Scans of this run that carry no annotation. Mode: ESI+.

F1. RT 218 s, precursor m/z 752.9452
70.0320 3
195.0941 3
211.1270 3
263.1254 38
264.1288 6
360.1832 100
361.1866 23
362.1886 3
638.3503 4
751.4355 5

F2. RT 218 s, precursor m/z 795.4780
86.0658 62
211.1261 75
231.1546 94
280.1526 86
326.1597 71
393.2421 63
441.3022 77
671.8408 65
672.3405 56
795.4768 100

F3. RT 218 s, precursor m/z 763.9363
70.0316 8
183.1288 20
211.1261 21
263.1254 28
360.1830 100
361.1848 23
707.3938 44
707.8928 40
708.3952 19
763.9345 17

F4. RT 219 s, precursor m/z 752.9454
70.0322 3
211.1270 4
263.1253 40
264.1287 7
360.1831 100
361.1861 23
362.1879 4
459.2538 3
638.3521 4
751.4367 5

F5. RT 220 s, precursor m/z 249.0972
65.0046 8
67.0209 23
82.9820 7
95.0196 31
125.0350 7
130.9772 12
135.0194 32
148.9884 8
153.0321 13
181.0294 100

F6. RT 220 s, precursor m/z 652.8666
116.0442 39
169.1124 51
245.1068 26
310.1289 39
342.1727 44
381.2060 57
409.2011 100
455.2601 44
508.2736 58
583.3236 64

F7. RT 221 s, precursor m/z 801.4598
169.1125 80
183.1295 39
211.1265 33
338.1247 47
342.2290 69
343.2320 17
409.2013 57
437.1972 100
438.2003 26
550.2848 33

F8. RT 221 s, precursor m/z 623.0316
331.9442 13
393.9629 23
413.9703 14
415.9657 13
455.9830 20
475.9896 22
477.9849 40
540.0040 100
558.0143 33
623.0316 94

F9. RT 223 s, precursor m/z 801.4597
169.1124 89
183.1297 37
197.1097 20
211.1268 32
338.1256 53
342.2297 64
409.2021 58
437.1977 100
438.2011 25
550.2852 30

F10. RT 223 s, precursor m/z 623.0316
331.9440 15
393.9640 22
413.9711 15
415.9666 14
455.9833 20
475.9904 22
477.9853 42
540.0036 100
558.0153 33
623.0322 100

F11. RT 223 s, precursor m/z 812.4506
169.1126 8
183.1301 8
189.0687 8
211.1265 6
342.2270 6
360.1828 12
409.2004 7
437.1959 8
755.9051 8
812.4508 100

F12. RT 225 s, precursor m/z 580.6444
70.0323 42
86.0660 63
118.0599 31
167.0606 22
169.1126 100
195.0580 23
197.1100 22
231.1540 41
424.2077 34
500.2827 24

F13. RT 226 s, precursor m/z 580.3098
70.0321 44
86.0658 66
118.0601 25
169.1127 100
195.0582 25
197.1093 25
231.1548 40
263.1255 20
424.2065 35
500.2823 21

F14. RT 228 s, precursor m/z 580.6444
70.0322 71
86.0659 82
118.0597 41
129.0770 32
169.1125 100
197.1098 37
226.1376 34
231.1550 37
263.1251 85
424.2051 33

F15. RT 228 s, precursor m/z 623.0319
331.9441 14
393.9633 23
413.9702 15
415.9673 15
455.9821 21
475.9895 24
477.9855 41
540.0037 100
558.0140 32
623.0312 95

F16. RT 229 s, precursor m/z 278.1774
91.0243 51
105.0417 58
117.0432 68
155.0632 40
179.0650 35
191.0665 100
203.0675 36
205.0827 55
218.0919 70
233.1164 59

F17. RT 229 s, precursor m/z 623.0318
331.9430 13
393.9629 24
413.9708 15
415.9661 13
455.9826 21
475.9900 24
477.9851 37
540.0040 99
558.0151 33
623.0313 100

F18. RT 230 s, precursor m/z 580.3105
70.0312 26
86.0661 20
110.0435 30
120.0529 19
129.0768 23
169.1128 46
197.1097 18
226.1386 21
231.1526 19
263.1247 100

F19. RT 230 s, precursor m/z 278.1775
91.0242 52
105.0417 52
117.0432 65
155.0632 37
179.0650 38
191.0664 100
203.0673 36
205.0827 54
218.0920 67
233.1163 62

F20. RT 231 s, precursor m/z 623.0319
331.9434 11
393.9637 22
413.9716 13
415.9654 14
455.9822 19
475.9897 25
477.9849 41
540.0039 100
558.0146 34
623.0314 99

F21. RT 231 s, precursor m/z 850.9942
169.1124 48
183.1291 31
211.1263 33
231.1536 69
338.1255 42
409.2013 55
437.1971 100
438.1995 30
441.3018 42
550.2858 38

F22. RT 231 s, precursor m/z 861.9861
169.1124 8
211.1283 7
231.1562 5
338.1232 4
409.1984 6
437.1995 11
858.4318 6
858.9259 9
859.4316 8
861.9853 100

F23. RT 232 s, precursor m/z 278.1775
91.0243 51
105.0416 55
117.0433 71
155.0628 35
179.0651 37
191.0661 100
204.0741 36
205.0826 54
218.0917 73
233.1164 57

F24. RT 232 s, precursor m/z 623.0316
331.9438 13
393.9633 23
413.9706 15
415.9655 12
455.9821 20
475.9897 23
477.9846 41
540.0034 100
558.0148 34
623.0316 98

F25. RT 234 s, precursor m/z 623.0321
331.9432 16
393.9633 26
413.9709 18
415.9660 14
455.9831 21
475.9889 23
477.9847 43
540.0038 100
558.0142 34
623.0317 95

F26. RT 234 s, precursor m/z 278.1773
91.0245 44
105.0416 54
117.0437 71
155.0635 50
179.0652 38
191.0666 100
203.0668 38
205.0831 64
218.0923 75
233.1164 77

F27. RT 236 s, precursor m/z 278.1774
91.0244 47
105.0417 52
117.0437 69
155.0623 42
178.0569 38
191.0663 100
193.0817 35
205.0828 54
218.0916 68
233.1168 51

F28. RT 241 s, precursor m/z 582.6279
70.0317 27
110.0434 33
129.0755 19
136.0499 21
169.1112 33
197.1116 21
226.1382 27
263.1257 100
264.1280 27
266.1475 19

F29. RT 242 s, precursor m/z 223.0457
162.9475 7
169.0143 9
190.9812 69
191.9834 6
192.9804 8
196.9574 6
207.0143 55
208.9940 100
209.9944 14
210.9909 9

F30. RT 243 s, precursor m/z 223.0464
151.0012 7
169.0134 8
190.9825 53
192.9789 7
196.9564 9
207.0134 53
208.0153 8
208.9940 100
209.9947 10
210.9949 7

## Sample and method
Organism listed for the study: Skin microbe isolates
Instrument: impact HD
Study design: Bacterial and fungal isolates from healthy human skin were grown in TSB and their culture extracts profiled by LC-MS/MS. The dataset is a metabolomic resource of individual isolates, with internal QC runs and no designed comparison groups.
Sample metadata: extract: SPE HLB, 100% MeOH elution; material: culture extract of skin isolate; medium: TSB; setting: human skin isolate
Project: Human Skin Microbiome Isolates
